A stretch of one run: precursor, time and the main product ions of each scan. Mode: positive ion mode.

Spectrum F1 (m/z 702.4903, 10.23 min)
117.0951; 100
505.3380; 84
389.2531; 69
447.2935; 64
175.1369; 63
621.4213; 63
699.9738; 62
699.7231; 62
432.2744; 61
99.0855; 61

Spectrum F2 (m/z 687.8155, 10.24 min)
117.0954; 100
685.4628; 78
684.9600; 77
175.1380; 66
685.2119; 66
447.2943; 61
87.0497; 59
505.3368; 57
389.2534; 55
99.0847; 52

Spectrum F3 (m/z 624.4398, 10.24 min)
622.0297; 100
540.0059; 9
621.4153; 8
117.0956; 5
505.3361; 5
389.2537; 4
563.3779; 4
558.0144; 4
433.2835; 4
447.2985; 3

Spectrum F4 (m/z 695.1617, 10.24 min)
117.0958; 100
490.3165; 91
519.3381; 87
389.2528; 72
432.2747; 71
403.2516; 71
133.0900; 64
447.2945; 64
461.2939; 63
175.1375; 61

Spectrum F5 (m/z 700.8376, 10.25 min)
697.4671; 100
697.8011; 81
697.1314; 65
698.1343; 37
447.2965; 30
117.0954; 28
175.1364; 21
563.3794; 20
505.3346; 20
389.2540; 19

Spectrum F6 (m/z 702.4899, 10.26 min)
389.2531; 100
461.2921; 94
117.0957; 93
447.2944; 91
621.4216; 86
699.9755; 86
505.3365; 83
699.4726; 74
699.7266; 66
700.2255; 63

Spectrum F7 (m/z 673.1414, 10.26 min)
671.4422; 100
117.0945; 56
175.1363; 53
157.1283; 43
108.0910; 41
505.3348; 35
447.2955; 35
563.3771; 34
621.4202; 32
233.1781; 32

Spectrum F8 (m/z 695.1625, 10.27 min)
447.2968; 100
672.7918; 100
490.3132; 94
673.1253; 91
461.2927; 87
380.2491; 83
117.0957; 82
377.2171; 81
389.2526; 80
432.2733; 78

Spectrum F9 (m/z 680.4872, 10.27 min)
117.0959; 100
447.2945; 91
439.2813; 86
410.2617; 74
389.2521; 74
468.3056; 67
409.2684; 64
497.3251; 64
381.2398; 62
175.1374; 60

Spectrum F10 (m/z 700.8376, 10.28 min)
697.4644; 100
697.1322; 71
697.8005; 66
698.1334; 33
447.2950; 19
117.0959; 17
563.3781; 15
505.3365; 15
679.4630; 15
461.2923; 14

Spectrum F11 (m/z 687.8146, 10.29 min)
447.2937; 100
117.0949; 94
505.3375; 92
679.4600; 86
563.3788; 78
410.2585; 78
389.2527; 78
439.2802; 72
175.1371; 66
409.2682; 64

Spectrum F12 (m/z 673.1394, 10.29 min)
671.4415; 100
117.0965; 97
447.2938; 71
175.1387; 68
563.3777; 65
505.3366; 62
446.2885; 58
389.2530; 57
157.1279; 53
621.4169; 52

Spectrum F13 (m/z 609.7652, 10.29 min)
505.3379; 100
447.2947; 91
389.2545; 89
563.3799; 84
117.0962; 79
175.1375; 70
108.0905; 61
87.0491; 48
491.3215; 42
115.0806; 42

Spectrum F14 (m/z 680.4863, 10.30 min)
447.2974; 100
439.2828; 94
468.3040; 93
497.3223; 90
389.2531; 88
409.2700; 84
380.2494; 82
410.2610; 81
117.0961; 76
526.3447; 75

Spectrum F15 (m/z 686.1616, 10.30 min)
682.7922; 100
683.1256; 80
682.4522; 60
683.4601; 33
447.2934; 30
389.2523; 28
117.0957; 25
563.3817; 24
505.3341; 21
410.2608; 20

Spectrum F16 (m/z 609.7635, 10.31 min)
447.2952; 100
505.3373; 90
389.2546; 80
563.3776; 74
117.0959; 71
175.1375; 59
409.2675; 56
438.2910; 45
331.2137; 41
496.3304; 38

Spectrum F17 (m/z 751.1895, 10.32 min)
117.0955; 100
175.1364; 75
99.0858; 71
749.5253; 58
89.0658; 57
673.1299; 55
87.0494; 54
157.1289; 53
389.2509; 50
166.1326; 49

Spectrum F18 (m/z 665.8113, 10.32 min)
663.4506; 100
663.1993; 66
662.9479; 54
447.2941; 50
117.0959; 50
389.2555; 45
663.7039; 43
438.2910; 41
504.3290; 41
446.2890; 40

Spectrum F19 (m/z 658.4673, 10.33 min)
117.0958; 100
175.1380; 73
108.0917; 71
157.1264; 65
447.2938; 57
115.0803; 43
563.3758; 43
87.0484; 43
389.2549; 42
621.4197; 42

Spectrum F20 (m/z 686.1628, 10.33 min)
683.1239; 100
682.7900; 98
682.4535; 83
683.4642; 41
447.2940; 37
505.3398; 28
389.2537; 28
563.3765; 27
679.4622; 26
621.4213; 24

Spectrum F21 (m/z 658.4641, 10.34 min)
117.0957; 100
447.2960; 91
505.3364; 72
175.1380; 66
389.2543; 56
157.1261; 55
108.0905; 54
621.4186; 53
233.1784; 46
563.3776; 44

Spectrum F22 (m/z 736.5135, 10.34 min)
117.0963; 100
175.1375; 55
733.4877; 52
99.0846; 49
732.9946; 48
115.0816; 48
733.2424; 46
549.3650; 45
688.1365; 41
453.2928; 40

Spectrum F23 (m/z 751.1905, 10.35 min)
447.2878; 100
117.0954; 92
157.1272; 81
505.3289; 78
563.3753; 75
389.2482; 72
736.1606; 71
736.4956; 71
175.1372; 68
99.0845; 65

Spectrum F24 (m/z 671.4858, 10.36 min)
447.2948; 100
668.4508; 93
668.1161; 91
505.3363; 70
563.3776; 66
389.2516; 59
117.0965; 58
621.4201; 49
157.1259; 46
409.2678; 45

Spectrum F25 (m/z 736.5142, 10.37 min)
117.0957; 100
175.1369; 72
99.0854; 70
133.0903; 57
115.0799; 57
447.2946; 53
621.4183; 51
563.3809; 51
721.4841; 46
186.1279; 45

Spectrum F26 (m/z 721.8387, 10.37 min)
719.4707; 100
175.1370; 96
117.0960; 89
99.0855; 74
719.2249; 70
157.1278; 60
673.1223; 60
133.0899; 54
651.4294; 53
475.3101; 52

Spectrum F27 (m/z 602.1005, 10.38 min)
447.2945; 100
380.2502; 94
409.2703; 93
438.2910; 83
389.2548; 80
467.3128; 73
117.0960; 73
505.3355; 55
496.3308; 51
438.7928; 47

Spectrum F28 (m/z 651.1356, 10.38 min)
649.4263; 100
117.0957; 80
424.2756; 73
389.2539; 72
453.2944; 71
447.2957; 69
438.2901; 67
409.2703; 64
419.2655; 56
395.2552; 55

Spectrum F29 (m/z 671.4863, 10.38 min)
668.1135; 100
668.4504; 66
667.7842; 43
447.2959; 33
505.3350; 31
389.2529; 30
117.0949; 29
563.3809; 27
446.2911; 25
417.2676; 23

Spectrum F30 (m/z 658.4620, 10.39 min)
447.2946; 100
117.0958; 84
505.3379; 67
389.2557; 66
453.2968; 58
621.4185; 58
563.3786; 57
175.1380; 48
419.2635; 48
482.3156; 48

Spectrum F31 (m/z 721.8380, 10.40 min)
117.0955; 100
175.1370; 90
447.2945; 70
99.0851; 62
490.3130; 57
133.0911; 56
563.3809; 56
505.3382; 54
87.0495; 53
389.2523; 52

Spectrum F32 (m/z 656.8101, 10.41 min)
447.2952; 100
389.2540; 78
563.3759; 71
409.2687; 66
505.3364; 66
117.0953; 63
453.2990; 62
419.2631; 59
395.2535; 57
621.4180; 56

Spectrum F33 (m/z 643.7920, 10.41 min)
117.0959; 100
641.1816; 77
447.2948; 65
640.9366; 65
505.3386; 60
175.1361; 57
157.1254; 55
641.4338; 52
115.0806; 50
137.1119; 50

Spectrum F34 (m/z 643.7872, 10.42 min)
641.4330; 100
117.0959; 94
389.2543; 91
641.1871; 85
175.1374; 79
447.2933; 79
505.3358; 75
640.9354; 74
157.1280; 63
621.4202; 53

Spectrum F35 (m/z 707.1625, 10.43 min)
117.0960; 100
705.4994; 83
175.1358; 80
108.0918; 73
233.1785; 71
157.1259; 69
447.2960; 68
419.2670; 60
563.3752; 58
424.2737; 58

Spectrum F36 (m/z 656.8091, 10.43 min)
447.2954; 100
505.3343; 83
389.2530; 82
563.3763; 74
653.4365; 71
621.4197; 71
651.4290; 66
117.0950; 61
175.1386; 61
653.7755; 60

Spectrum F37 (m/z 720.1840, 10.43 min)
716.8123; 100
716.4781; 87
717.1467; 65
717.4818; 37
461.2954; 20
175.1371; 19
717.8173; 19
447.2965; 19
117.0961; 18
679.4587; 17

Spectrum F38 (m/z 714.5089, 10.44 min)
658.1152; 100
658.4492; 68
175.1375; 46
658.7847; 45
447.2973; 45
432.2762; 43
461.2938; 43
692.4684; 42
389.2540; 41
711.4796; 39

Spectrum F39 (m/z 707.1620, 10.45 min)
117.0951; 100
175.1373; 89
447.2951; 86
157.1270; 79
563.3766; 79
505.3340; 78
679.4613; 73
621.4205; 69
389.2542; 68
115.0804; 62

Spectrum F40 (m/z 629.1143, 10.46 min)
627.4144; 100
447.2942; 54
108.0907; 53
505.3362; 46
117.0955; 45
563.3789; 42
175.1378; 41
621.4215; 38
389.2530; 38
233.1770; 32

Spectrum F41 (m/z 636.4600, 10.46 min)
431.2830; 100
447.2949; 76
402.2625; 76
389.2546; 73
380.2480; 72
438.2918; 70
117.0962; 67
460.3052; 57
489.3241; 56
433.2812; 55

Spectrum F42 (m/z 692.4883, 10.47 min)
688.9695; 100
175.1369; 97
689.4700; 86
389.2531; 77
117.0962; 76
689.2183; 68
447.2955; 66
446.2865; 62
108.0910; 61
115.0802; 60

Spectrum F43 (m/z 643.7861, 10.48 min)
642.1769; 100
641.1863; 96
641.4342; 91
447.2941; 86
640.9386; 84
641.9334; 77
433.2784; 70
505.3376; 61
621.4204; 60
117.0954; 58

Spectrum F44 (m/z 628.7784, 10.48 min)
447.2940; 100
117.0954; 85
505.3353; 84
389.2537; 83
621.4186; 65
563.3760; 65
175.1366; 61
438.2890; 55
108.0911; 53
409.2674; 45

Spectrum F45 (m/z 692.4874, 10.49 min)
117.0959; 100
175.1374; 58
447.2960; 54
108.0904; 52
688.9683; 52
505.3382; 50
389.2543; 49
689.2209; 47
563.3766; 45
446.2873; 45

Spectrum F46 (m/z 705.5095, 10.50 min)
702.1375; 100
702.4700; 78
701.8036; 56
505.3366; 38
447.2941; 34
389.2545; 32
439.2795; 32
117.0960; 29
438.2886; 28
563.3796; 28

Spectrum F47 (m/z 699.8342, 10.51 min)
439.2810; 100
468.3000; 98
497.3246; 83
447.2965; 82
643.7725; 82
643.4367; 79
526.3441; 79
677.7962; 79
677.4617; 78
697.4637; 78

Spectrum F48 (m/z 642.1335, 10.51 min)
460.3033; 100
447.2932; 98
505.3365; 94
389.2546; 91
433.2810; 88
117.0957; 83
563.3737; 82
491.3204; 79
402.2607; 79
375.2390; 76

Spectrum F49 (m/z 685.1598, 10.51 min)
447.2959; 100
446.2860; 95
475.3071; 90
388.2469; 83
409.2697; 80
438.2899; 76
117.0955; 74
424.2755; 73
417.2677; 68
504.3289; 67

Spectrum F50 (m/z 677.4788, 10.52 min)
675.1968; 100
675.4468; 78
675.7011; 40
108.0903; 40
117.0955; 36
447.2933; 35
674.9424; 33
175.1377; 31
563.3798; 28
99.0856; 25

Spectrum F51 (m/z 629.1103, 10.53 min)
389.2521; 100
447.2947; 83
505.3361; 77
621.4187; 70
438.2926; 59
563.3762; 58
409.2694; 57
117.0959; 54
467.3089; 50
380.2486; 41

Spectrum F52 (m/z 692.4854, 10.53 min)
447.2936; 100
688.9692; 96
389.2525; 95
117.0958; 81
563.3798; 73
689.2175; 72
505.3354; 72
175.1372; 71
504.3268; 64
621.4201; 64

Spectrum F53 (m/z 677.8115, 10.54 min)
675.1965; 100
117.0954; 87
675.4475; 76
674.9473; 61
447.2955; 53
675.6953; 50
563.3727; 44
389.2546; 42
108.0914; 40
115.0804; 36

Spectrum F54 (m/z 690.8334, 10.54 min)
688.9653; 100
688.7164; 79
687.7990; 77
688.4661; 71
687.4606; 61
505.3379; 60
447.2953; 56
389.2516; 49
689.2210; 47
117.0966; 46

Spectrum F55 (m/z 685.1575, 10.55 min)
446.2872; 100
447.2954; 88
417.2689; 85
409.2702; 84
117.0961; 78
389.2549; 75
475.3089; 73
504.3305; 69
388.2480; 62
380.2482; 53

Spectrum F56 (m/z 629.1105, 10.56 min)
447.2947; 100
505.3376; 79
563.3784; 77
389.2526; 72
621.4203; 63
409.2688; 47
438.2901; 46
409.7706; 38
117.0962; 35
467.3115; 34

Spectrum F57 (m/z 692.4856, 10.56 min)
688.9653; 100
389.2531; 88
447.2961; 82
505.3389; 73
475.3064; 70
563.3790; 69
446.2867; 68
689.2195; 64
417.2662; 61
679.4629; 58

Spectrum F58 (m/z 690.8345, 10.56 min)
688.7159; 100
688.4648; 96
687.4598; 92
688.9677; 87
687.7972; 76
447.2961; 55
689.2167; 54
505.3361; 52
687.1299; 49
679.4637; 44

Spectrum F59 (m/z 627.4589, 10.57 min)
447.2946; 100
621.4180; 82
505.3369; 77
389.2540; 73
563.3779; 62
438.2927; 53
467.3106; 50
117.0951; 48
409.2683; 46
380.2478; 40

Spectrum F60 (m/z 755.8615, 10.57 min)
175.1368; 100
461.2961; 89
117.0965; 86
753.5139; 79
707.1454; 78
677.7953; 76
389.2531; 76
87.0496; 66
157.1244; 63
453.2996; 60

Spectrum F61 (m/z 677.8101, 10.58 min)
675.1960; 100
447.2938; 99
675.4482; 96
505.3388; 94
674.9495; 90
563.3774; 86
621.4229; 83
117.0953; 79
389.2549; 78
482.3166; 73

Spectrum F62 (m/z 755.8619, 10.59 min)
117.0958; 100
677.4630; 89
447.2925; 71
133.0900; 67
677.7996; 67
570.3712; 61
157.1257; 57
467.3094; 56
737.5023; 54
454.2880; 51

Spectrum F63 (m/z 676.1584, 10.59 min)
447.2947; 100
117.0954; 90
673.1253; 87
453.2975; 83
621.4197; 76
673.4599; 74
505.3353; 72
651.4307; 71
424.2727; 69
563.3790; 65

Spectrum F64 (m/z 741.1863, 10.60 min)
117.0966; 100
737.4972; 99
692.4746; 93
175.1377; 92
417.2689; 86
738.5063; 86
447.2945; 85
446.7930; 82
677.4609; 82
692.1356; 79

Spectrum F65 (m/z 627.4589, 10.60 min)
447.2950; 100
389.2541; 94
563.3777; 84
621.4207; 79
505.3370; 68
467.3107; 66
438.2914; 52
409.2697; 49
117.0962; 48
380.2483; 48

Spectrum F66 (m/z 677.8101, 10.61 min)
117.0961; 100
447.2964; 92
675.1957; 92
438.2926; 88
389.2529; 86
505.3381; 86
621.4230; 83
511.3399; 75
395.2546; 74
453.2965; 74

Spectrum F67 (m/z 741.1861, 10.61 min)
737.5018; 100
99.0858; 96
117.0957; 93
432.2712; 81
403.2501; 78
519.3337; 78
175.1402; 77
447.2914; 76
577.3786; 74
738.5025; 74

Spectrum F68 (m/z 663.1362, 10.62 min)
117.0958; 100
447.2964; 73
505.3345; 73
389.2536; 66
433.2804; 59
621.4143; 53
175.1378; 52
563.3794; 50
661.4657; 48
431.2852; 48

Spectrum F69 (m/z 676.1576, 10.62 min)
447.2945; 100
389.2532; 99
424.2763; 86
453.2973; 82
505.3361; 75
419.2647; 71
482.3183; 69
117.0958; 69
621.4225; 66
535.3491; 65

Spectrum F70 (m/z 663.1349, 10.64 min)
447.2947; 100
117.0957; 97
621.4180; 82
505.3373; 79
433.2802; 73
563.3811; 67
389.2534; 65
431.2820; 63
175.1378; 63
460.3026; 60

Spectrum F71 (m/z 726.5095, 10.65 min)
117.0957; 100
482.3112; 55
723.4895; 52
115.0797; 51
402.2621; 50
677.7866; 50
447.2924; 49
468.3052; 47
724.4952; 46
175.1359; 46

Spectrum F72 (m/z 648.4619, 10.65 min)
117.0957; 100
447.2958; 95
629.0958; 83
621.4180; 79
628.7647; 76
389.2525; 73
505.3356; 69
313.2044; 65
380.2473; 57
563.3804; 56

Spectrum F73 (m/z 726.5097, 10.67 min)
447.2915; 100
117.0953; 99
389.2545; 98
468.2980; 86
505.3386; 84
175.1372; 81
453.2932; 78
724.4940; 70
723.4822; 68
439.2844; 67

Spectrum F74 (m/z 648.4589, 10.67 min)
447.2924; 100
505.3360; 89
438.2870; 75
117.0952; 72
389.2534; 71
563.3765; 68
621.4207; 66
409.2707; 64
108.0912; 55
496.3318; 52

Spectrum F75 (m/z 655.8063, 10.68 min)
431.2815; 100
653.4315; 97
653.1807; 89
433.2784; 89
652.9280; 76
409.2713; 74
447.2940; 73
402.2623; 72
518.3459; 71
117.0949; 70

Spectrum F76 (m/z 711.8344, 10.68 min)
710.2336; 100
663.1208; 96
692.1355; 72
117.0958; 69
447.2900; 69
175.1351; 68
709.4737; 66
663.4535; 65
662.7826; 61
389.2508; 60

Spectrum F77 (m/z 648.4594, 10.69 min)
447.2952; 100
389.2531; 94
505.3365; 90
467.3089; 87
117.0955; 81
409.2702; 79
563.3762; 79
621.4197; 78
175.1365; 70
438.2901; 70

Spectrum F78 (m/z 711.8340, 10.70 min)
117.0957; 100
447.2905; 81
679.4618; 76
438.2914; 74
409.2722; 72
710.2379; 70
621.4188; 67
662.7826; 67
388.2477; 60
663.1158; 59

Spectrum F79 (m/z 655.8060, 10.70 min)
431.2822; 100
489.3226; 91
402.2623; 90
653.4326; 89
433.2786; 84
467.3108; 82
438.2903; 81
447.2946; 79
117.0961; 75
373.2402; 74

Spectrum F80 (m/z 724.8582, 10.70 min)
721.4822; 100
721.8181; 65
721.1469; 61
468.3023; 28
722.1555; 27
722.4824; 26
117.0949; 24
439.2814; 24
409.2670; 23
679.4602; 21

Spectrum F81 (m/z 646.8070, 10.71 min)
643.7697; 100
447.2946; 87
389.2523; 75
409.2679; 69
467.3109; 69
438.2906; 69
563.3766; 68
505.3358; 67
643.4393; 66
621.4182; 63

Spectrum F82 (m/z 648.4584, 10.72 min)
447.2939; 100
563.3768; 80
409.2701; 76
389.2527; 73
621.4181; 67
467.3117; 63
505.3346; 61
117.0959; 55
438.2889; 54
645.9316; 47

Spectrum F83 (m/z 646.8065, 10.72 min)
447.2950; 100
389.2528; 80
563.3793; 76
409.2710; 72
438.2925; 71
505.3365; 68
621.4219; 63
467.3105; 59
117.0960; 54
175.1368; 47

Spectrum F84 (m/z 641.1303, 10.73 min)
467.3112; 100
409.2706; 90
438.2903; 86
380.2480; 77
447.2953; 76
389.2531; 75
505.3387; 60
496.3309; 56
438.7949; 54
117.0959; 53

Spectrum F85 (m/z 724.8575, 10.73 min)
721.4827; 100
721.1493; 75
721.8183; 64
468.3006; 37
410.2610; 28
722.1536; 28
175.1373; 22
497.3245; 21
722.4838; 20
563.3801; 20

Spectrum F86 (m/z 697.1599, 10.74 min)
389.2524; 100
117.0944; 88
677.7889; 86
447.2920; 82
677.4647; 82
409.2702; 78
621.4168; 77
157.1267; 77
453.2982; 71
648.4435; 71

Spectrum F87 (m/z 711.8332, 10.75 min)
117.0952; 100
563.3792; 85
409.2707; 79
447.2939; 78
621.4198; 78
679.4634; 78
446.2895; 76
417.2681; 76
505.3359; 74
504.3298; 71

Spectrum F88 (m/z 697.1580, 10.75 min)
505.3345; 100
389.2531; 84
677.4642; 71
409.2733; 68
563.3757; 67
424.2792; 67
677.7972; 66
453.2989; 66
679.4677; 65
648.4514; 63

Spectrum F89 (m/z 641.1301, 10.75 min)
409.2700; 100
438.2907; 88
447.2948; 81
467.3125; 72
389.2538; 71
380.2504; 64
496.3312; 54
438.7931; 46
467.8137; 44
505.3373; 41

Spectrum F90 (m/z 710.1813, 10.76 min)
707.1443; 100
706.8140; 97
505.3377; 67
679.4615; 59
447.2940; 58
389.2527; 55
475.3079; 55
117.0960; 53
409.2694; 52
707.4745; 52

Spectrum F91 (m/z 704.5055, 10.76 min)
648.1140; 100
648.4455; 94
446.2886; 62
447.2954; 45
504.3319; 44
475.3080; 43
648.7768; 40
388.2459; 40
417.2665; 36
409.2696; 34

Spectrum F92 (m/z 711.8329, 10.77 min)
505.3382; 100
417.2666; 87
447.2945; 81
504.3293; 78
475.3099; 77
621.4220; 73
679.4606; 68
380.2500; 68
389.2511; 66
117.0957; 66

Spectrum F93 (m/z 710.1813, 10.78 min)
706.8081; 100
707.1437; 75
505.3383; 52
706.4850; 52
409.2712; 50
563.3789; 49
475.3103; 48
447.2931; 48
388.2452; 47
679.4628; 45

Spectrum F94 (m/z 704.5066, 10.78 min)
648.4462; 100
648.1095; 66
446.2901; 47
648.7808; 47
417.2675; 43
475.3067; 39
438.2916; 38
504.3326; 35
388.2460; 34
533.3531; 32

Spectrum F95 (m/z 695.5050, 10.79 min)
692.4719; 100
692.1370; 67
505.3360; 53
447.2967; 51
389.2526; 49
648.4465; 48
453.2966; 47
679.4668; 44
117.0957; 44
467.3119; 42

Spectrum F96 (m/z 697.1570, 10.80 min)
424.2788; 100
117.0954; 95
447.2933; 94
482.3170; 91
467.3117; 85
453.2976; 85
621.4178; 77
438.2878; 73
679.4645; 73
563.3778; 72

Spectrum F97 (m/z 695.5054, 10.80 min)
692.4695; 100
395.2529; 85
482.3176; 84
447.2938; 82
424.2756; 77
117.0959; 75
505.3361; 73
453.2975; 72
438.2939; 69
175.1374; 68

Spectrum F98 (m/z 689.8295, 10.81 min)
482.3173; 100
438.2884; 97
419.2636; 96
409.2687; 86
511.3407; 85
453.2975; 84
424.2753; 82
117.0955; 78
380.2490; 74
409.7737; 73

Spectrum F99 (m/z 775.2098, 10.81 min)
697.1386; 100
447.2953; 99
737.5087; 96
696.8049; 79
554.3737; 78
726.4851; 75
525.3509; 74
711.8165; 73
760.5250; 72
570.3740; 72

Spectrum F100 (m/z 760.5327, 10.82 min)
711.8151; 100
758.5099; 92
711.4880; 73
697.1357; 56
697.4810; 55
712.1506; 54
696.8042; 50
533.3505; 48
175.1355; 47
648.4481; 47

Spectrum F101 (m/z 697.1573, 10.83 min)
424.2744; 100
505.3368; 90
482.3145; 81
409.2712; 78
447.2952; 77
621.4164; 73
419.2640; 72
117.0953; 70
453.2927; 69
679.4575; 68

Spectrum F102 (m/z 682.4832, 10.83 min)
679.4567; 100
678.9541; 78
117.0951; 68
679.1998; 58
680.4667; 58
680.9753; 49
662.7846; 45
409.2683; 45
505.3394; 44
389.2552; 44

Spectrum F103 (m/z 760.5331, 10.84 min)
117.0948; 100
696.8102; 96
697.1400; 96
712.1484; 82
758.0153; 81
711.8204; 71
711.4825; 62
682.4688; 62
424.2690; 62
757.1816; 57

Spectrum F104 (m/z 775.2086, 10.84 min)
697.1407; 100
117.0956; 92
438.2860; 88
696.8123; 87
760.5161; 86
467.3126; 84
737.5045; 77
697.4783; 74
380.2474; 74
454.2843; 73

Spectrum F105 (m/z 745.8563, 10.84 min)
726.4965; 100
696.8058; 86
697.1437; 83
697.4736; 81
726.1540; 54
742.1676; 50
697.8146; 47
157.1271; 44
726.8304; 44
117.0948; 43

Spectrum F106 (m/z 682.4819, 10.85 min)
679.4567; 100
678.9525; 66
680.4688; 63
467.3115; 55
679.1974; 51
563.3746; 50
117.0957; 48
389.2527; 47
447.2948; 46
460.3016; 46

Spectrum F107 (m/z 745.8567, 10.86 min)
696.8098; 100
697.1394; 86
726.1603; 66
726.4876; 53
697.4751; 52
117.0942; 51
743.1705; 48
453.2962; 38
438.2857; 38
742.1686; 33

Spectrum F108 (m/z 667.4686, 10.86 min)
648.4436; 100
648.1082; 74
648.7778; 48
663.7873; 21
664.1163; 19
447.2931; 18
664.4440; 17
389.2522; 16
649.1070; 15
505.3335; 15

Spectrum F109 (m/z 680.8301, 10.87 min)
677.7076; 100
677.4577; 70
677.9572; 69
678.4570; 56
678.6976; 49
678.9475; 43
678.2102; 35
677.7925; 33
505.3350; 22
678.1309; 19

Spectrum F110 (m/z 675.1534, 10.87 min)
431.2811; 100
402.2613; 89
409.2684; 88
467.3114; 88
447.2947; 87
117.0956; 82
496.3298; 76
438.2918; 75
460.3024; 69
175.1367; 63

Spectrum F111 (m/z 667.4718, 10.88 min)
648.4434; 100
648.1087; 97
648.7729; 54
447.2951; 49
117.0944; 39
389.2558; 37
438.2870; 31
505.3341; 31
409.2708; 30
621.4171; 29

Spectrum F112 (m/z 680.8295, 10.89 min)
677.7081; 100
677.9590; 88
677.4586; 70
678.4564; 50
678.2102; 46
678.6990; 33
678.9482; 32
678.1347; 25
409.2683; 24
460.3009; 24

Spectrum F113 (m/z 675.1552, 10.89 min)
409.2703; 100
431.2806; 75
402.2622; 69
460.3011; 69
447.2946; 68
433.2778; 66
467.3107; 63
489.3223; 62
438.2876; 62
496.3335; 59

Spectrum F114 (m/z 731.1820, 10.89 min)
711.8162; 100
682.4712; 84
711.4879; 72
712.1512; 66
682.1353; 63
682.7990; 52
728.5022; 39
117.0962; 37
728.7549; 34
715.4807; 27

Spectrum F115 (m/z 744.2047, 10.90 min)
741.1645; 100
740.8313; 95
740.4929; 70
741.5020; 67
682.4642; 38
741.8287; 34
697.1398; 30
696.8062; 24
555.3602; 24
409.2690; 24

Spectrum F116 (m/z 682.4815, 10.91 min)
679.4590; 100
489.3234; 81
447.2930; 75
460.3028; 75
431.2814; 71
402.2587; 67
680.4568; 64
409.2711; 63
117.0954; 61
438.2899; 61

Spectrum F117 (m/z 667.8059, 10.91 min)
447.2953; 100
467.3114; 78
409.2673; 73
621.4211; 70
648.1139; 68
389.2523; 67
380.2486; 59
505.3374; 58
117.0948; 56
563.3773; 56

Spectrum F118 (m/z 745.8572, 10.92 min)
526.3448; 100
468.3028; 89
679.4568; 83
175.1365; 77
505.3395; 76
467.3135; 74
555.3657; 74
410.2606; 73
730.8322; 72
447.2992; 71

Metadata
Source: Mus musculus
MS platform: impact
Latitude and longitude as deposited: 32.84 N, 117.26 W
Infection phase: post
Method: LC-MS C18 positive ESI, maXis Impact
Time: day 49 post-infection
Health: healthy
Material: feces
Extract: 50% methanol
Treatment: uninfected control
Keywords: Chagas, fecal, Trypanosoma cruzi
